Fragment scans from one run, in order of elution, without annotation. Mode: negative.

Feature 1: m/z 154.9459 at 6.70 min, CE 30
72.9913 Th, 5; 111.0064 Th, 1; 154.9459 Th, 100

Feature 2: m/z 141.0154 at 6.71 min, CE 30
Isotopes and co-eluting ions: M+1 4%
78.2252 Th, 83; 106.3698 Th, 100

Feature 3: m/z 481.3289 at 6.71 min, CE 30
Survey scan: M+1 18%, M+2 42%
76.1693 Th, 43; 120.6029 Th, 34; 146.4859 Th, 36; 153.6182 Th, 30; 182.1253 Th, 39; 200.9885 Th, 45; 391.2312 Th, 100

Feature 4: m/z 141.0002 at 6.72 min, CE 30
100.3426 Th, 94; 115.7746 Th, 95; 124.0427 Th, 97; 124.8419 Th, 100

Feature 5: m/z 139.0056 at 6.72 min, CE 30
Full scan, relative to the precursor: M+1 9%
96.9585 Th, 100; 98.9974 Th, 4; 125.0097 Th, 5; 139.0058 Th, 35

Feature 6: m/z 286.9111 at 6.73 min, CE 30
179.1005 Th, 2; 202.9366 Th, 3; 214.9138 Th, 8; 232.9236 Th, 100

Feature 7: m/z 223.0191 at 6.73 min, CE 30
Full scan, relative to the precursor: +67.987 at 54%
125.8722 Th, 3; 136.0035 Th, 4; 141.0154 Th, 100; 141.0512 Th, 3

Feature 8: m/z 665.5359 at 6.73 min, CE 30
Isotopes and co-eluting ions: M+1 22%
99.6032 Th, 100; 268.2637 Th, 78; 290.7295 Th, 88; 473.1667 Th, 94

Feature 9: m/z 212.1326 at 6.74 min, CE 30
92.0489 Th, 31; 134.0266 Th, 6; 136.0421 Th, 23; 140.9999 Th, 34; 146.0959 Th, 47; 148.1116 Th, 100; 156.0110 Th, 22; 212.1362 Th, 9

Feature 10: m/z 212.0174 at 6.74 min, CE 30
92.0489 Th, 30; 134.0266 Th, 5; 136.0422 Th, 21; 141.0000 Th, 33; 146.0959 Th, 42; 148.1116 Th, 100; 156.0108 Th, 20

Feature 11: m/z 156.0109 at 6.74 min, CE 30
78.9718 Th, 1; 79.9799 Th, 2; 92.0490 Th, 46; 156.0110 Th, 100

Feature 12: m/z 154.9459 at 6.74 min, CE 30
72.9914 Th, 5; 91.1019 Th, 1; 144.1074 Th, 1; 154.9459 Th, 100

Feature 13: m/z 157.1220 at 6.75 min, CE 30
75.0072 Th, 10; 93.0523 Th, 3; 98.9379 Th, 18; 113.0961 Th, 3; 113.9247 Th, 72; 157.1219 Th, 100

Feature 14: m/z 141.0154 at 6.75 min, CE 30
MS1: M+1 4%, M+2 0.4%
84.1442 Th, 96; 90.8379 Th, 86; 94.3912 Th, 89; 116.0309 Th, 100

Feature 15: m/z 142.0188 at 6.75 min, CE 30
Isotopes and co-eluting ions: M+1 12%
74.0472 Th, 100

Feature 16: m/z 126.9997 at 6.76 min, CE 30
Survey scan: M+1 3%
73.2149 Th, 89; 85.5489 Th, 100

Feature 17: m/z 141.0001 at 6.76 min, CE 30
93.9196 Th, 100

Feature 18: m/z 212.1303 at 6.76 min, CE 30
92.0490 Th, 29; 134.0267 Th, 5; 136.0423 Th, 23; 140.9999 Th, 35; 146.0960 Th, 47; 148.1116 Th, 100; 156.0109 Th, 21

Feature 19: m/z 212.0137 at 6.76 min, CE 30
92.0490 Th, 30; 136.0423 Th, 24; 141.0000 Th, 34; 146.0959 Th, 49; 148.1116 Th, 100; 156.0110 Th, 23; 212.0150 Th, 5

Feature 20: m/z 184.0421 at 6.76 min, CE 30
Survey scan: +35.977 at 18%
76.9684 Th, 8; 94.9786 Th, 3; 166.0317 Th, 11; 184.0423 Th, 100

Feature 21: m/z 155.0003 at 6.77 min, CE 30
72.9914 Th, 100; 87.9017 Th, 18; 123.3324 Th, 17; 137.4354 Th, 18

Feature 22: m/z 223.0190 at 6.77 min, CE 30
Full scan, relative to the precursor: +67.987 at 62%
80.0035 Th, 3; 102.0825 Th, 3; 141.0154 Th, 100; 216.7478 Th, 3

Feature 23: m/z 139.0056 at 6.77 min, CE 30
73.4250 Th, 5; 78.4678 Th, 5; 96.9584 Th, 100; 115.9431 Th, 5; 139.0051 Th, 23

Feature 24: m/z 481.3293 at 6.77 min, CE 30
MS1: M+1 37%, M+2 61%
70.0987 Th, 44; 173.8464 Th, 42; 202.9329 Th, 49; 220.2177 Th, 56; 391.2344 Th, 100; 444.3167 Th, 48

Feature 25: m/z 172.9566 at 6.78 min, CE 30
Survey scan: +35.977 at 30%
76.9684 Th, 2; 154.9458 Th, 100; 172.9565 Th, 21

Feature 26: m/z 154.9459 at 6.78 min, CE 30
72.9915 Th, 4; 76.9000 Th, 1; 154.9459 Th, 100

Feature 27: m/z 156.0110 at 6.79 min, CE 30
78.9718 Th, 4; 79.9797 Th, 4; 86.1146 Th, 1; 92.0490 Th, 45; 156.0110 Th, 100

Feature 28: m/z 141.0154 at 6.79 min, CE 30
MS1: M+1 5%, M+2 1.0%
71.0407 Th, 92; 73.0860 Th, 91; 78.0627 Th, 100; 81.1153 Th, 85; 82.0801 Th, 79; 91.1221 Th, 84; 92.0639 Th, 92; 98.0002 Th, 81; 99.0722 Th, 83; 105.1289 Th, 88; 105.9524 Th, 85; 109.9340 Th, 77; 119.9419 Th, 80; 119.9986 Th, 78; 123.1396 Th, 84; 132.9625 Th, 82; 136.8932 Th, 80

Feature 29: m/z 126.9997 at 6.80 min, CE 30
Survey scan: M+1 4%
73.5111 Th, 95; 101.2223 Th, 100

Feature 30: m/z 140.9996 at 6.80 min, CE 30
74.1004 Th, 80; 75.0883 Th, 83; 78.0279 Th, 81; 82.9843 Th, 72; 89.1142 Th, 93; 94.9955 Th, 100; 96.0087 Th, 90; 98.9108 Th, 74; 102.1361 Th, 74; 102.9408 Th, 82; 104.8505 Th, 85; 106.8492 Th, 93; 110.9012 Th, 76; 125.9881 Th, 90; 131.0367 Th, 90; 133.8348 Th, 97

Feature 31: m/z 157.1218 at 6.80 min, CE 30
75.0073 Th, 9; 89.0229 Th, 3; 93.0527 Th, 10; 96.9751 Th, 3; 98.8841 Th, 2; 98.9373 Th, 20; 113.0961 Th, 4; 113.9246 Th, 74; 157.1218 Th, 100

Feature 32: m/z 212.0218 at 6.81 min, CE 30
92.0490 Th, 29; 136.0423 Th, 20; 141.0000 Th, 28; 146.0959 Th, 45; 148.1116 Th, 100; 156.0110 Th, 21; 212.0252 Th, 10

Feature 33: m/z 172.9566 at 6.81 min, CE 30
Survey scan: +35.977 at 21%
154.9458 Th, 100; 172.9565 Th, 19

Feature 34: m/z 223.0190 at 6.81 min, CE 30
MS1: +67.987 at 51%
83.8883 Th, 3; 99.0050 Th, 4; 141.0154 Th, 100; 196.9577 Th, 23

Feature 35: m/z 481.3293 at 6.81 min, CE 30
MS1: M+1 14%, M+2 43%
76.9834 Th, 59; 90.1255 Th, 46; 113.1000 Th, 53; 129.8857 Th, 52; 261.2104 Th, 64; 391.2355 Th, 100; 426.3329 Th, 79; 449.2527 Th, 63

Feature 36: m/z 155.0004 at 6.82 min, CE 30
72.9914 Th, 100; 92.6176 Th, 20; 140.0062 Th, 20

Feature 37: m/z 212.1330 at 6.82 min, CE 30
92.0490 Th, 32; 136.0422 Th, 23; 141.0000 Th, 35; 146.0960 Th, 50; 148.1116 Th, 100; 156.0111 Th, 22

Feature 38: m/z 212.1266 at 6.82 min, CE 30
92.0490 Th, 34; 134.0266 Th, 6; 136.0421 Th, 26; 141.0000 Th, 38; 146.0960 Th, 49; 148.1117 Th, 100; 156.0108 Th, 24

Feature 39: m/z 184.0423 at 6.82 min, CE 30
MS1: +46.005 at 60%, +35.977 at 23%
76.9683 Th, 6; 166.0318 Th, 10; 166.0882 Th, 1; 184.0422 Th, 100

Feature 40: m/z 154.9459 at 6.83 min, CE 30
72.9915 Th, 5; 127.1112 Th, 1; 149.1406 Th, 1; 154.9459 Th, 100

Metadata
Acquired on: Thermo Q Exactive Plus Orbitrap
Method: CSH, negative mode
Run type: pooled QC
Run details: material: Jejunum
Study: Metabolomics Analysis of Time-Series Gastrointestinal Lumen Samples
